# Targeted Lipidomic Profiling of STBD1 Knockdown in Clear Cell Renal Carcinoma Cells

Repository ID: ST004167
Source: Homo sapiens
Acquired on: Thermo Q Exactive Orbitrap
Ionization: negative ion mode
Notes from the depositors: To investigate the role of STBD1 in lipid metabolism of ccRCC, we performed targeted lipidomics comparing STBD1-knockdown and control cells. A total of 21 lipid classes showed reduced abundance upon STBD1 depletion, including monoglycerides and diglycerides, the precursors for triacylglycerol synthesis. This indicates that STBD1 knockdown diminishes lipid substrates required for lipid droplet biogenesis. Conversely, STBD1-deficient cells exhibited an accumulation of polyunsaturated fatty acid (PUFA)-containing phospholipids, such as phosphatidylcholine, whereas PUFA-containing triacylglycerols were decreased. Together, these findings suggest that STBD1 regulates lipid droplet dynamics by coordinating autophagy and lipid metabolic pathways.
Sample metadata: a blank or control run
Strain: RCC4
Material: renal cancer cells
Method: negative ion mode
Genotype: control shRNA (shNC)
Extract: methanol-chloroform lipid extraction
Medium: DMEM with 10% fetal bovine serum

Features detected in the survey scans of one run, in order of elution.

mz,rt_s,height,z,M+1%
463.8966,801,1.2e4,-,-
314.2423,801,1.1e4,-,-
331.1768,801,1.0e4,-,-
267.1969,802,1.8e4,-,-
532.8665,802,1.8e4,-,-
740.8476,802,1.7e4,-,-
203.9407,802,1.5e4,-,-
271.1553,802,1.4e4,-,-
210.0770,802,1.3e4,-,-
395.9091,802,1.2e4,-,-
443.8979,802,1.2e4,-,-
579.8413,802,1.2e4,-,-
219.0662,802,1.2e4,-,-
808.8340,802,1.2e4,-,-
344.1358,802,1.1e4,-,-
462.8800,802,9.8e3,-,-
894.6234,804,7.8e4,1,56
916.6632,804,7.6e4,-,-
702.5414,804,7.5e4,-,-
892.6248,804,6.9e4,1,57
704.5391,804,6.2e4,-,-
375.8783,804,1.6e4,-,-
359.2081,804,1.5e4,-,-
698.7990,804,1.5e4,-,-
692.8540,804,1.4e4,-,-
731.8346,804,1.4e4,-,-
249.9643,804,1.4e4,-,-
464.8792,804,1.4e4,-,-
766.7869,804,1.3e4,-,-
792.7937,804,1.0e4,-,-
426.8486,804,9.9e3,-,-
734.8315,804,9.5e3,-,-
918.6623,806,3.0e4,1,55
662.8316,806,2.0e4,-,-
642.8378,806,1.7e4,-,-
788.5458,806,1.7e4,-,-
596.8412,806,1.5e4,-,-
842.7889,806,1.4e4,-,-
579.8728,806,1.4e4,-,-
233.9305,806,1.3e4,-,-
